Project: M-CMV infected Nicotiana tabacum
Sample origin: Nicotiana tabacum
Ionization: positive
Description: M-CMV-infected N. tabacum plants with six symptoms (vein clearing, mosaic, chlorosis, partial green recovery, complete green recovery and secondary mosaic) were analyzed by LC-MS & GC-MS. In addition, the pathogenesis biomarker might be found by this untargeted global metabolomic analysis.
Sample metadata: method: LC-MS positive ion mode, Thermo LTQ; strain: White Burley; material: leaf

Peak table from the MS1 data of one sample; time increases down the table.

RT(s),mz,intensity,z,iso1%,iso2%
1,154.8,4.1e5,-,-,-
1,136.9,3.1e5,-,-,-
1,151.0,1.6e5,-,-,-
1,182.9,9.3e4,-,-,-
1,165.0,8.3e4,-,-,-
32,218.9,8.2e5,-,-,-
32,234.8,5.0e5,1,21,-
32,220.9,2.8e5,1,21,13
32,122.9,4.2e6,1,16,15
32,150.9,1.9e6,1,18,30
32,136.8,1.2e6,-,-,-
32,146.2,6.3e5,-,-,-
32,104.9,5.7e5,1,14,15
32,164.9,4.4e5,-,-,-
32,120.9,3.7e5,-,-,-
32,180.8,3.1e5,-,-,-
32,119.0,2.6e5,-,-,-
32,194.8,2.5e5,-,-,-
32,219.9,2.4e5,-,-,-
32,133.0,1.6e5,-,-,-
32,178.9,1.6e5,-,-,-
32,147.1,1.4e5,-,-,-
32,248.8,1.2e5,-,-,-
32,250.7,1.0e5,1,27,-
32,262.8,7.0e4,-,-,-
32,89.1,6.4e4,-,-,-
32,348.6,6.2e4,-,-,-
33,138.8,1.6e6,1,3,3
33,166.2,6.1e5,-,-,-
33,232.9,2.5e5,-,-,-
33,184.7,1.7e5,-,-,-
33,234.1,1.6e5,-,-,-
33,135.0,1.1e5,-,-,-
33,164.3,9.3e4,-,-,-
33,157.0,8.7e4,-,-,-
33,246.8,8.3e4,-,-,-
33,156.2,7.2e4,-,-,-
33,166.8,1.6e6,-,-,-
33,138.2,6.9e5,-,-,-
33,152.9,5.0e5,-,-,-
34,148.9,2.3e5,-,-,-
34,180.1,9.9e4,-,-,-
34,249.9,6.2e4,-,-,-
34,184.2,1.1e5,-,-,-
34,248.1,7.3e4,-,-,-
36,236.9,9.1e4,1,21,-
36,84.9,7.4e4,-,-,-
36,337.0,6.7e4,-,-,-
37,321.0,1.6e5,1,22,-
37,170.8,1.4e5,1,10,-
37,404.8,1.3e5,1,24,-
37,488.8,1.2e5,1,28,-
37,420.9,7.4e4,-,-,-
37,572.7,7.4e4,1,22,-
37,504.9,6.2e4,-,-,-
37,406.9,6.2e4,-,-,-
37,490.8,5.7e4,1,20,26
38,290.9,1.0e6,1,5,-
38,206.9,9.4e5,1,2,23
38,542.7,5.6e5,-,-,-
38,374.7,4.7e5,-,-,-
38,458.8,3.7e5,1,14,-
38,292.9,3.0e5,1,10,12
38,544.8,2.6e5,1,13,21
38,376.8,1.8e5,1,8,19
38,710.6,1.2e5,1,45,-
38,628.7,1.0e5,1,19,-
38,526.8,7.7e4,1,10,-
38,794.6,7.2e4,1,43,-
38,712.7,6.6e4,1,41,-
38,800.4,6.4e4,-,-,-
38,796.6,6.3e4,-,-,-
38,548.7,5.7e4,-,-,-
38,275.0,5.6e4,-,-,-
38,380.9,5.6e4,-,-,-
38,168.8,7.6e5,-,-,-
38,626.6,1.9e5,1,23,-
38,460.8,1.4e5,1,18,17
38,544.0,9.0e4,-,-,-
38,342.8,7.2e4,-,-,-
38,510.9,6.6e4,1,15,-
39,532.6,1.1e5,-,-,-
39,364.8,7.4e4,-,-,-
39,112.9,7.0e4,-,-,-
39,534.7,6.8e4,-,-,-
39,196.9,6.7e4,-,-,-
39,448.8,6.3e4,-,-,-
39,219.1,6.3e4,-,-,-
39,185.1,2.0e5,-,-,-
39,226.2,1.9e5,-,-,-
39,225.1,1.5e5,-,-,-
39,140.0,9.2e4,-,-,-
39,172.0,7.8e4,-,-,-
40,134.1,3.6e5,-,-,-
40,104.0,2.6e6,1,6,4
40,147.1,6.6e5,-,-,-
40,90.0,1.1e5,-,-,-
40,277.2,6.0e4,-,-,-
41,170.0,5.2e5,-,-,-
41,202.0,3.0e5,1,12,-
41,339.3,2.3e5,1,11,5
41,120.0,1.8e5,1,7,-
41,357.0,1.5e5,-,-,-
41,188.0,1.2e5,-,-,-
41,356.3,7.6e4,-,-,-
41,152.0,6.1e4,-,-,-
41,338.4,6.0e4,-,-,-
41,148.1,2.0e6,1,6,-
42,205.1,8.5e5,1,10,-
42,204.3,1.5e5,-,-,-
42,176.1,1.1e5,-,-,-
42,286.1,8.6e4,-,-,-
42,187.2,7.7e4,-,-,-
42,169.1,3.5e5,-,-,-
42,198.0,2.1e5,1,13,7
42,309.2,6.8e4,-,-,-
43,118.0,2.9e5,1,10,-
43,242.2,1.8e5,1,15,-
43,137.0,1.8e5,-,-,-
44,138.0,2.0e5,1,11,-
44,154.1,7.1e4,-,-,-
44,179.2,6.1e4,-,-,-
44,374.3,1.5e5,-,-,-
44,93.0,1.1e5,1,7,-
44,160.1,6.1e4,-,-,-
45,116.0,4.6e5,1,11,-
45,231.0,6.4e4,1,12,-
45,86.0,2.9e5,1,7,-
45,434.1,2.0e5,1,18,5
46,193.0,9.0e4,1,13,-
46,370.1,7.0e4,1,20,-
46,272.1,2.6e5,1,10,-
46,98.0,1.4e5,-,-,-
46,226.1,2.7e5,1,13,-
47,286.1,1.9e5,-,-,-
47,118.0,1.3e5,-,-,-
48,131.1,2.5e5,-,-,-
48,274.2,6.3e4,1,14,-
49,210.1,1.1e6,1,8,3
49,242.0,8.3e4,-,-,-
49,174.2,1.8e5,-,-,-
49,175.2,7.0e4,-,-,-
50,255.2,3.5e5,1,13,4
50,335.1,2.9e5,1,12,3
50,144.1,4.6e5,1,11,-
50,179.2,8.3e4,-,-,-
50,168.1,5.9e4,-,-,-
50,150.0,1.1e5,-,-,-
51,102.0,5.0e5,1,8,-
51,84.0,3.8e5,1,9,-
51,244.2,7.8e4,-,-,-
52,272.2,7.7e4,-,-,-
52,190.0,6.4e4,1,13,-
52,172.1,3.4e5,1,13,-
52,330.1,1.0e5,1,15,4
53,152.0,1.7e6,1,6,-
53,135.0,3.9e5,-,-,-
53,256.1,6.9e4,-,-,-
53,161.1,6.5e4,-,-,-
53,322.0,1.8e5,1,20,-
54,244.2,7.3e4,-,-,-
54,136.0,4.0e6,1,7,-
54,369.0,5.8e4,1,20,-
55,330.2,7.5e4,-,-,-
56,163.1,2.0e5,-,-,-
56,146.1,3.3e5,1,9,-
57,244.2,2.0e5,1,15,-
57,118.0,1.0e6,1,7,-
58,130.1,1.0e5,-,-,-
58,220.1,9.5e4,1,15,-
59,279.1,1.6e5,-,-,-
59,256.1,4.4e5,1,13,3
60,242.1,1.1e5,1,12,-
61,219.2,6.2e4,-,-,-
62,132.1,1.2e5,-,-,-
62,168.1,1.2e5,-,-,-
64,149.1,1.3e6,1,9,-
65,170.0,4.8e6,1,9,1
65,338.8,2.5e5,1,15,2
65,240.2,3.2e5,1,16,-
65,102.1,1.9e5,-,-,-
67,153.0,1.8e7,1,7,5
67,304.2,1.2e5,-,-,-
67,661.8,6.0e4,-,-,-
67,304.9,2.8e5,1,17,12
68,150.1,2.4e5,1,15,-
69,179.2,3.1e5,1,17,-
69,240.1,2.9e5,1,20,3
70,163.1,5.0e7,1,10,1
70,324.8,2.8e5,1,35,-
70,360.9,6.7e4,1,35,23
72,93.0,3.7e5,1,5,-
75,159.1,1.2e5,-,-,-
75,144.1,1.0e5,-,-,-
76,210.0,2.2e6,1,7,2
76,193.0,1.6e5,1,13,-
76,172.1,7.3e4,1,18,-
76,438.0,2.1e5,-,-,-
76,215.1,6.8e4,-,-,-
77,202.2,6.8e5,1,13,-
